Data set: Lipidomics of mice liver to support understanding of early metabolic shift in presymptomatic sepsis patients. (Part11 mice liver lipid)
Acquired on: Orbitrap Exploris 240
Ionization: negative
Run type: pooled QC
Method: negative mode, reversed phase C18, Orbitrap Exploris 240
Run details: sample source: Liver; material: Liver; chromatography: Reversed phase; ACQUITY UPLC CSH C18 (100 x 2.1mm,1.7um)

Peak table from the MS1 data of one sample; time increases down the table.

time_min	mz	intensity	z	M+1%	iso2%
1.42	1012.126	2.6e5	1	80	108
1.42	497.092	2.2e5	-	-	-
1.42	656.021	2.2e5	-	-	-
1.42	620.095	1.7e5	-	-	-
1.42	590.066	1.6e5	-	-	-
1.42	619.016	1.5e5	-	-	-
1.42	241.056	1.3e5	-	-	-
1.42	669.115	1.3e5	-	-	-
1.42	203.074	1.3e5	-	-	-
1.42	733.046	1.2e5	-	-	-
1.42	641.377	1.1e5	-	-	-
1.42	225.025	9.7e4	-	-	-
1.42	592.361	9.3e4	-	-	-
1.42	616.095	8.3e4	-	-	-
1.42	572.384	7.7e4	-	-	-
1.42	492.831	7.5e4	-	-	-
1.42	362.934	7.5e4	-	-	-
1.43	645.072	4.8e5	1	50	25
1.43	645.992	3.0e5	1	52	83
1.43	608.987	2.9e5	1	50	55
1.43	373.045	2.6e5	1	33	-
1.43	201.071	1.8e5	-	-	-
1.43	594.014	1.7e5	-	-	-
1.43	621.957	1.6e5	-	-	-
1.43	240.059	1.5e5	-	-	-
1.43	224.027	1.5e5	-	-	-
1.43	622.959	1.2e5	-	-	-
1.43	583.985	1.1e5	-	-	-
1.43	499.091	1.1e5	-	-	-
1.43	591.064	1.0e5	-	-	-
1.43	544.038	9.7e4	-	-	-
1.43	592.101	7.4e4	-	-	-
1.44	623.954	1.8e5	1	49	54
1.44	460.875	8.0e4	-	-	-
1.45	599.320	3.7e5	1	35	-
1.47	215.868	1.4e5	-	-	-
1.47	235.926	1.0e5	-	-	-
1.48	485.338	2.6e5	1	27	-
1.48	676.239	1.5e5	1	41	-
1.48	526.134	1.2e5	-	-	-
1.48	678.978	1.1e5	1	25	-
1.49	608.252	2.9e5	1	31	-
1.49	546.281	2.6e5	1	28	-
1.49	594.263	1.2e5	1	24	-
1.49	692.205	7.8e4	-	-	-
1.50	426.103	2.5e5	1	19	62
1.50	462.080	1.3e5	-	-	-
1.50	417.207	1.3e5	-	-	-
1.50	464.077	1.2e5	-	-	-
1.52	563.033	2.9e5	1	41	23
1.52	637.051	1.2e5	-	-	-
1.52	524.335	1.1e5	1	28	-
1.57	609.036	8.0e4	1	55	40
1.58	656.309	2.1e5	1	31	-
1.58	594.339	1.9e5	1	22	-
1.58	502.136	1.4e5	1	30	68
1.58	724.296	1.0e5	1	31	-
1.59	554.346	1.3e5	1	31	-
1.59	550.351	1.0e5	1	39	-
1.59	466.330	9.3e4	1	33	-
1.60	504.271	8.1e4	-	-	-
1.62	566.241	8.3e4	-	-	-
1.65	219.175	1.7e5	1	16	-
1.66	552.367	3.5e5	1	26	5
1.67	683.057	1.6e5	1	44	39
1.67	567.088	8.3e4	1	51	-
1.71	637.052	9.3e4	1	44	31
1.73	685.401	1.2e5	1	36	-
1.76	570.378	1.3e5	1	34	-
1.77	232.764	9.1e4	-	-	-
1.78	207.837	1.5e5	-	-	-
1.80	480.309	1.9e5	1	26	-
1.80	445.079	1.7e5	1	28	-
1.80	491.998	8.9e4	-	-	-
1.80	440.027	7.3e4	1	47	-
1.80	481.969	7.3e4	-	-	-
1.82	563.069	1.1e5	-	-	-
1.82	607.077	8.9e4	1	50	-
1.83	205.840	1.6e5	-	-	-
1.83	255.822	1.0e5	-	-	-
1.83	257.819	1.0e5	-	-	-
1.83	217.866	7.9e4	-	-	-
1.91	636.349	4.4e5	1	30	10
1.91	558.333	1.7e5	1	24	25
1.91	834.294	1.2e5	1	31	-
1.91	684.330	7.8e4	-	-	-
1.92	698.319	3.7e5	1	37	9
1.92	766.307	2.6e5	1	30	-
1.92	704.337	1.2e5	1	34	-
1.92	620.324	1.2e5	1	33	-
1.92	508.341	1.2e5	1	32	-
1.92	465.247	7.3e4	-	-	-
1.93	219.845	3.5e5	-	-	-
1.93	828.277	7.9e4	-	-	-
1.97	577.085	2.3e5	1	44	-
1.97	637.052	1.4e5	-	-	-
1.98	695.977	1.9e5	-	-	-
1.98	594.378	1.2e5	-	-	-
1.99	695.110	4.0e5	-	-	-
1.99	683.005	3.2e5	-	-	-
